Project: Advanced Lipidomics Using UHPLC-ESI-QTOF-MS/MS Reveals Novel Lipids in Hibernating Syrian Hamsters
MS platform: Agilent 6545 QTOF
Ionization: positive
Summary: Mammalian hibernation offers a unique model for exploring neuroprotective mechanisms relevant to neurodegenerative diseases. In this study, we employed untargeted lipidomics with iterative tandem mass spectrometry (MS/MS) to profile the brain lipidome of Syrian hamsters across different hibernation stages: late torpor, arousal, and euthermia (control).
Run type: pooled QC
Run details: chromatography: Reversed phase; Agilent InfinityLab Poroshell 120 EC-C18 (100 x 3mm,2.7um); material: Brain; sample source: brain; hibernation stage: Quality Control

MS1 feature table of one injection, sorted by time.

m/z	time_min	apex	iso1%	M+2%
474.258	2.04	1.0e3	-	-
573.303	2.04	9.1e2	-	-
385.273	2.04	8.2e2	-	-
595.285	2.04	7.7e2	-	-
520.338	2.06	4.8e3	35	-
546.400	2.06	3.1e3	29	-
445.317	2.06	1.1e3	-	-
498.283	2.07	2.6e3	25	-
390.334	2.07	1.6e3	-	-
456.285	2.07	1.1e3	37	-
391.780	2.07	9.4e2	-	-
590.322	2.09	5.7e3	33	-
626.392	2.09	2.9e3	30	-
398.233	2.09	1.0e3	-	-
392.279	2.09	9.7e2	-	-
524.277	2.11	6.2e3	-	-
546.257	2.11	3.4e3	-	-
341.263	2.11	2.8e3	-	-
361.274	2.11	8.8e2	-	-
652.414	2.11	7.4e2	-	-
332.330	2.12	1.9e3	-	-
317.247	2.12	1.6e3	-	-
580.324	2.12	9.8e2	-	-
594.340	2.12	9.3e2	-	-
375.275	2.12	9.1e2	-	-
362.272	2.12	8.4e2	-	-
407.301	2.14	6.7e3	30	-
433.328	2.14	4.3e3	28	-
332.964	2.14	1.8e3	-	-
478.293	2.14	1.4e3	-	-
374.334	2.16	7.7e2	-	-
482.324	2.17	3.2e3	-	-
395.304	2.17	2.5e3	-	-
584.346	2.17	2.4e3	-	-
1051.576	2.17	2.4e3	-	-
429.288	2.17	2.2e3	-	-
564.246	2.17	2.2e3	-	-
409.321	2.17	2.2e3	-	-
652.259	2.17	1.8e3	36	-
668.232	2.17	1.8e3	28	-
423.337	2.17	1.6e3	-	-
457.321	2.17	1.6e3	-	-
1073.560	2.17	1.5e3	-	-
1095.541	2.17	1.4e3	-	-
758.203	2.17	1.4e3	-	-
592.239	2.17	1.4e3	-	-
396.319	2.17	1.2e3	-	-
508.282	2.17	1.1e3	34	-
648.322	2.17	9.9e2	-	-
712.196	2.17	9.9e2	-	-
586.230	2.17	9.7e2	-	-
370.296	2.17	9.3e2	-	-
508.340	2.17	7.8e2	-	-
449.324	2.19	4.1e3	27	-
458.347	2.19	2.9e3	-	-
391.271	2.19	2.8e3	-	-
690.215	2.19	2.3e3	30	-
626.329	2.19	1.1e3	-	-
413.252	2.19	9.8e2	-	-
612.244	2.19	8.9e2	-	-
581.308	2.21	1.2e3	-	-
318.300	2.21	1.1e3	-	-
100.112	2.21	8.3e2	-	-
666.433	2.21	8.3e2	-	-
542.321	2.22	2.0e3	36	-
578.392	2.22	1.7e3	41	-
590.244	2.22	9.4e2	-	-
341.279	2.24	7.1e3	-	-
414.322	2.24	1.6e3	-	-
688.519	2.24	1.3e3	43	-
284.331	2.26	5.0e3	22	-
1003.577	2.26	2.3e3	46	-
666.215	2.26	2.0e3	-	-
628.259	2.26	2.0e3	-	-
443.305	2.26	2.0e3	-	-
560.346	2.26	1.8e3	-	-
568.257	2.26	1.6e3	-	-
540.246	2.26	1.6e3	-	-
644.232	2.26	1.3e3	-	-
1047.546	2.26	1.2e3	-	-
734.203	2.26	1.1e3	-	-
484.282	2.26	1.1e3	-	-
543.378	2.26	1.0e3	-	-
272.259	2.26	9.6e2	-	-
455.348	2.26	8.5e2	-	-
149.100	2.26	8.4e2	-	-
538.314	2.26	7.9e2	-	-
588.245	2.26	7.8e2	-	-
415.295	2.27	2.2e3	-	-
287.207	2.27	1.1e3	-	-
574.313	2.29	1.9e3	36	-
411.321	2.29	7.3e2	-	-
478.293	2.31	6.6e3	24	6
496.420	2.31	1.8e3	-	-
500.275	2.31	1.0e3	-	-
400.352	2.31	9.7e2	-	-
343.256	2.31	8.4e2	-	-
923.012	2.32	6.6e3	-	-
401.291	2.32	2.4e3	36	-
455.299	2.32	2.2e3	37	-
